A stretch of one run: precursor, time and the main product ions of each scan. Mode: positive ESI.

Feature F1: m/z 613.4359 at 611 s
strong (>30%): 613.427
medium (5-30%): 611.390 610.439 394.222 377.220 271.145 267.120 262.257 251.090 235.146 210.147 190.137 185.130 179.107
weak (<5%): 593.484 554.419 550.393 532.324 356.266 313.164 311.150 308.158 285.241 262.114 229.152 223.146 182.095 137.059

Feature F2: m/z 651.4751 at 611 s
strong (>30%): 185.154
medium (5-30%): 649.423 349.192 309.284 215.046 186.158
weak (<5%): 649.292 648.446 636.481 425.338 394.255 371.211 361.215 318.246 313.176 310.286 279.199 275.183 268.116 264.263 255.134 253.214 229.179 211.113 195.148 166.123 156.120 122.106

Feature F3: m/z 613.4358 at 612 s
strong (>30%): 613.429
weak (<5%): 611.400 611.352 610.501 481.258 456.407 371.235 310.292 309.284 277.053 276.090 269.135 263.146 254.119 253.137 251.097 249.114 237.142 234.131 233.074 201.764 176.110 175.115 166.069 164.967 163.078 149.140 147.080

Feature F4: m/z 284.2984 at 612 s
strong (>30%): 284.295
medium (5-30%): 282.277 223.140 200.191 97.064

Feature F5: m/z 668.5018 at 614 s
strong (>30%): 668.492 185.154
medium (5-30%): 666.468 186.157
weak (<5%): 515.312 318.204

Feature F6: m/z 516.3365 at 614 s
strong (>30%): 516.330
medium (5-30%): 404.200 344.182 248.125 202.121
weak (<5%): 514.401 514.355 456.319 406.241 405.213 398.183 348.219 345.193 317.177 317.146 302.133 277.113 271.931 266.138 230.117 220.126 203.130 193.124 176.117 157.101 143.022 128.060 120.055

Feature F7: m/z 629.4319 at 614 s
strong (>30%): 627.449 627.390 626.482 603.367 595.401 587.541 566.749 472.304 471.289 470.708 433.205 430.285 391.312 367.254 312.170 281.136 267.185 265.108 263.146 233.138 213.117 199.126 187.162 185.151 183.068 147.083 135.119 109.102

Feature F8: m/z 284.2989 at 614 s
strong (>30%): 284.295
medium (5-30%): 282.279 282.214

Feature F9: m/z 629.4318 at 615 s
strong (>30%): 629.424
weak (<5%): 627.468 627.404 627.245 626.476 573.376 572.549 472.294 471.290 444.984 430.281 421.255 400.268 377.188 363.189 334.175 281.140 247.101 203.143 200.157 186.154 185.151 179.070 176.112 172.135 171.110 161.131 157.101

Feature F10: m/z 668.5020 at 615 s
strong (>30%): 185.154
medium (5-30%): 666.466 665.347 318.203 316.189 186.157
weak (<5%): 666.399 666.307 665.479 623.385 612.438 608.446 556.392 554.381 515.321 373.268 371.216 343.205 323.145 319.214 314.197 268.144 262.949 237.157 171.136 141.125 131.088 58.894

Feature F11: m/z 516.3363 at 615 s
strong (>30%): 513.320 498.415 447.233 380.727 361.280 345.183 344.182 301.221 266.137 261.110 248.129 230.115 220.138 205.048 203.127 202.122 175.114 163.112 149.060 107.045
medium (5-30%): 456.326 362.195 285.076 237.012

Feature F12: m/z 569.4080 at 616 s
strong (>30%): 569.401
medium (5-30%): 567.406 567.372 567.331 566.365 508.361 365.226 293.215 279.119 265.285 264.266 262.260 214.085 175.105
weak (<5%): 266.209 243.206

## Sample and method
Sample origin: Cyanobacteria
Acquired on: maXis
Study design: A crude extract library of field-collected marine cyanobacteria from Panama and the Red Sea, profiled by LC-MS/MS for natural product discovery. Each run is a different field collection, with no designed comparison between groups.
Preparation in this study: Crude extracts of field-collected cyanobacteria analysed by LC-MS/MS on a Bruker maXis instrument.
Material: field-collected marine cyanobacteria crude extract
Method: maXis LC-MS/MS
Study: Marine Cyanobacteria of Panamanian and Red Sea Origin
Repository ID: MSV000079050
